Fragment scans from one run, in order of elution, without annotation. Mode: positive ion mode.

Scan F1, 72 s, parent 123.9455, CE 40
m/z (Th)	116.8583	91.0056	88.2058	88.0104	71.2374	62.3445	58.3407
Height	94	99	91	92	93	100	82

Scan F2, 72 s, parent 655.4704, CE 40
m/z (Th)	368.6940	300.9680	217.2644	211.0350	81.9996	57.9490
Height	25	45	100	32	27	28

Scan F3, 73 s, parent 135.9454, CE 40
m/z (Th)	77.9517	70.0802	59.9412
Height	65	44	100

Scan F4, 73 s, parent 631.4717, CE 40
m/z (Th)	322.2074	300.9568	130.9630	124.9226	122.9250	67.9119
Height	32	100	29	25	48	32

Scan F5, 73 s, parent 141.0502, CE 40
m/z (Th)	121.6213	120.5665	62.4560	56.6658
Height	42	45	100	38

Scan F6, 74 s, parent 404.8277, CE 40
m/z (Th)	320.8667	253.0301	251.0303	237.9068	237.0398	236.9050	235.0570	122.9247
Height	12	6	4	5	17	46	3	100

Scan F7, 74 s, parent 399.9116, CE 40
m/z (Th)	269.9445	232.8111	231.9887
Height	3	24	100

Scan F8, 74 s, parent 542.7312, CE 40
m/z (Th)	290.8472	214.0430	206.8860	122.9246
Height	40	4	60	100

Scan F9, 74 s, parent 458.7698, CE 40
m/z (Th)	290.8474	206.8860	122.9246
Height	12	83	100

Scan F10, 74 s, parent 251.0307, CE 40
m/z (Th)	251.0307	219.2597	217.1059	209.0089	190.9985	118.9409	94.9298
Height	100	1	1	6	4	2	1

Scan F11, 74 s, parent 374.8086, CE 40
m/z (Th)	206.8859	122.9246
Height	76	100

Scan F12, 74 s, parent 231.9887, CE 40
m/z (Th)	231.9884	215.1128	173.0921	129.1015	116.0704	115.9792	70.0656
Height	100	1	1	1	1	1	2

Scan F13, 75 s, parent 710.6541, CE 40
m/z (Th)	300.9767	290.8468	206.8864	122.9247	93.9400
Height	43	61	39	100	13

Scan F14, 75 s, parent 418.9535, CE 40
m/z (Th)	256.9825	252.0336	251.0308	250.8083	136.9404
Height	3	4	100	7	6

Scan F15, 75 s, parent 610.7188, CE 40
m/z (Th)	300.9757	290.8472	274.8732	256.9542	245.7941	237.1415	222.7973	208.9731	206.8868	122.9246
Height	100	35	21	15	15	16	16	51	29	79

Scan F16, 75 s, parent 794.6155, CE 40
m/z (Th)	710.0712	300.9673	290.8461	232.1069	122.9247
Height	25	100	24	23	31

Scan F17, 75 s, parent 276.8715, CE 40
m/z (Th)	214.0119	208.9727	208.8845	192.9989	192.9108	149.9360	130.0863	124.9227	122.9247	114.8930	84.0813
Height	31	75	6	89	5	4	4	100	51	4	21

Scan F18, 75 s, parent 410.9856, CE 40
m/z (Th)	410.9854	383.1023	365.0923	318.9382	305.0721	275.0611	263.0611	253.0297	251.0306	249.0457	239.0612	230.9222	221.0506	203.0398	185.0296	157.0349	145.0341	143.0194	139.0240	127.0239	112.8961
Height	100	2	3	25	2	35	16	1	5	10	7	32	14	4	3	3	2	1	3	1	3

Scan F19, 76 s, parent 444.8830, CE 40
m/z (Th)	417.0539	399.0430	339.0219	309.0117	300.9849	300.9410	297.0118	273.0133	265.0048	255.0010	237.0294	236.9915	218.9807	214.8510	212.8521	210.9700	208.9728	192.9981	142.9644	122.9249	114.8934	112.8960
Height	15	29	7	42	12	9	77	11	8	94	5	14	9	8	19	16	100	7	10	8	13	13

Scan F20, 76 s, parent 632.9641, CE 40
m/z (Th)	300.9847	300.9377	290.9626	267.2579	204.2386	82.0346
Height	100	83	51	54	41	41

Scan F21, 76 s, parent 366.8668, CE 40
m/z (Th)	349.0716	323.0518	307.0634	300.9764	282.9050	265.0496	253.0535	235.0574	231.9389	212.8518	208.9725	204.0571	203.0532	196.8778	187.0182	184.0734	171.0235	169.0083	161.0016	114.8933	112.8958	104.1071
Height	6	5	9	7	8	19	5	6	6	69	100	6	7	40	5	20	6	14	5	6	20	9

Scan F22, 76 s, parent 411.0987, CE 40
m/z (Th)	411.0955	383.1032	365.0933	318.9382	305.0723	276.0635	275.0610	264.0631	263.0612	249.0454	239.0610	230.9222	222.0525	221.0507	203.0402	185.0296	157.0348	155.0185	145.0348	143.0192	139.0240	112.8960
Height	68	7	7	50	6	15	100	5	45	32	20	69	4	38	15	9	10	4	4	4	8	13

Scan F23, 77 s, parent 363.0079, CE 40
m/z (Th)	363.0094	231.9386	212.8531	208.9727	192.9988
Height	4	17	5	63	100

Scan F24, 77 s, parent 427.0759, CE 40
m/z (Th)	427.0760	399.0807	381.0703	333.0496	315.0390	291.9755	291.0388	279.0386	255.0386	237.0281	219.1803	219.0181	158.9966	143.0014	140.9856	124.9912	112.9913	110.9756	104.1073	98.9756	84.9118	56.9654
Height	40	28	28	4	3	13	6	4	46	100	3	20	9	10	7	8	3	3	5	15	9	3

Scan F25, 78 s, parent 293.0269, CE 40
m/z (Th)	293.0242	199.9772	181.9665	175.1187	171.9455	149.9611	144.9580	131.9506	119.0896	118.0867	116.0704	104.1073	86.0968	81.0338	72.9377	70.0658	55.9351
Height	100	15	20	23	15	22	14	49	30	52	14	15	17	19	26	17	18

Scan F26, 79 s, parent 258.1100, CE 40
m/z (Th)	258.1101	184.0734	124.9999	104.1072	86.0969	60.0815
Height	42	12	25	100	14	6

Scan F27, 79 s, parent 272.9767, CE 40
m/z (Th)	158.0561	156.0418	70.0658
Height	5	100	7

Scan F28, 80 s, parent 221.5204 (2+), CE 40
m/z (Th)	162.9447	105.1107	104.1072	86.0970
Height	4	5	100	4

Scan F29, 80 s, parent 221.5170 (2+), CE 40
m/z (Th)	162.9448	105.1108	104.1072	86.0970
Height	3	5	100	3

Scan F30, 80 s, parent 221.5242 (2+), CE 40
m/z (Th)	162.9449	105.1107	104.1071
Height	4	4	100

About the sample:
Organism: Triticum aestivum
MS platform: Thermo Q Exactive HF-X Orbitrap
Material: grain
Strain: Zhengmai 7698
Method: positive polarity, C18
Extract: 80% methanol
Run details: sample source: wheat grains; chromatography: Reversed phase; Thermo Hypersil GOLD C18 (100 x 2.1mm, 1.9um)
Data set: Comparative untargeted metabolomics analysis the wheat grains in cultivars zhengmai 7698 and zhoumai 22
